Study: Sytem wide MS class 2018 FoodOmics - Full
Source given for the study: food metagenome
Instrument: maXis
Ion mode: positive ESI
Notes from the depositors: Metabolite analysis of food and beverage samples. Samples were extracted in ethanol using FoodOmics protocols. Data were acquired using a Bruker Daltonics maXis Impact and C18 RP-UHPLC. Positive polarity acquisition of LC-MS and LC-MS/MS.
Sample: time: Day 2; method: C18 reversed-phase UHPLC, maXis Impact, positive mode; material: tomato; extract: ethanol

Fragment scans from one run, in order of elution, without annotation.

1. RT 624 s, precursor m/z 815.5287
149.0021 55
184.0741 84
216.9222 80
631.5585 66
745.4823 150
746.4766 116
815.5246 999

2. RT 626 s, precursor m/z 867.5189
519.2947 33
521.3104 51
799.5318 999
800.5356 519
801.5415 151

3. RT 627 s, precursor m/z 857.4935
519.2974 71
520.2942 40
521.3048 60
799.5333 999
800.5356 506
801.5319 157
802.5433 40

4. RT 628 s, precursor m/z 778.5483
146.9818 63
148.9983 84
184.0734 999
185.0750 74
355.0703 101
359.0218 67
575.5233 61
651.4511 112
721.4993 67
775.5274 62

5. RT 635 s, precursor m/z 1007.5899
683.3629 54
745.4786 45
939.6021 999
940.6030 563
941.6030 126
942.5991 42

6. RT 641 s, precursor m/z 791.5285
226.9585 74
377.2672 92
791.5293 999

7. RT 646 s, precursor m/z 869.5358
521.3111 87
801.5461 999
802.5530 458
803.5574 134
804.5484 38
824.5264 33

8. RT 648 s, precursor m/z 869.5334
521.3127 59
745.4708 42
801.5488 999
802.5521 569
803.5580 166
824.5316 44

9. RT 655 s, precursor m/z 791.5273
158.9655 59
216.9235 75
226.9485 62
511.2916 83
535.2863 102
536.2939 48
791.5293 999

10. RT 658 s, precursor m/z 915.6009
619.4805 39
659.3618 84
745.4736 131
746.4843 70
915.6022 999

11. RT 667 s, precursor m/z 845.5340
226.9571 68
521.3094 67
777.5462 999
778.5549 455
779.5562 116
780.5503 50

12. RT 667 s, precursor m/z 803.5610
216.9234 30
226.9518 28
317.8811 22
521.3073 107
522.3137 49
523.3202 52
745.4721 28
746.4689 24
801.5434 29
803.5667 999

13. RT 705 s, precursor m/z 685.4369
685.3158 5
685.4365 999

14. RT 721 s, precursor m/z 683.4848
226.9483 45
317.8766 51
615.4971 999
616.5001 522
617.5020 98

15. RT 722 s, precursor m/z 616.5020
216.9206 262
313.2754 216
540.0069 288
616.4991 999

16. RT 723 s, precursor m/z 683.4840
615.4974 999
616.5024 496
617.5029 59

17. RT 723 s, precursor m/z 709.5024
641.5114 999
642.5152 533
643.5133 86
705.8016 153
706.1335 107
706.4741 50
706.8164 39
707.5054 33

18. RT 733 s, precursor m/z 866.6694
226.9522 94
866.6686 999

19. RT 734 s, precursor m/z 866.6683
90.9751 69
158.9649 53
226.9521 91
866.6688 999

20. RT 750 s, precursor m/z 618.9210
195.9751 183
226.9549 144
331.9587 156
351.9622 153
353.9570 222
368.9539 189
455.9812 128
476.0028 234
477.9827 405
540.0035 999
541.0153 148
558.0118 221
615.5891 368
616.5831 377

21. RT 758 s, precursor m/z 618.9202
158.9644 189
368.9551 233
413.9780 277
415.9789 166
455.9958 176
476.0047 203
477.9863 302
540.0057 999
558.0159 429
615.5830 420
616.5923 263

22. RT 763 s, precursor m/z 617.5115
368.9521 180
415.9803 186
477.9838 235
540.0054 579
558.0301 208
615.5792 999
617.5149 334

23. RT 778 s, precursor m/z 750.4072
148.9958 108
226.9536 49
301.2139 49
465.2308 67
566.9045 46
623.4911 46
625.5262 68
679.6030 56
709.3802 999
710.3821 433
711.3807 527
712.3781 159
747.4930 487
748.4930 269

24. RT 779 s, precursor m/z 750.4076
148.9978 87
226.9510 34
625.5161 36
709.3794 999
710.3844 438
711.3837 436
712.3853 235
713.3823 45
747.4908 251
748.4986 98

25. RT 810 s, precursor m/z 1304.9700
622.0347 71
701.9633 999
702.9625 187
703.9590 457
704.9625 73
711.9636 85
713.9588 75
1304.9589 109

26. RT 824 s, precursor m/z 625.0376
477.9893 44
540.0059 115
558.0165 38
622.0289 999
623.0314 174

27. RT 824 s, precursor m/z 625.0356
393.9704 31
475.9933 31
477.9896 53
540.0062 126
558.0155 46
622.0286 999
623.0317 181
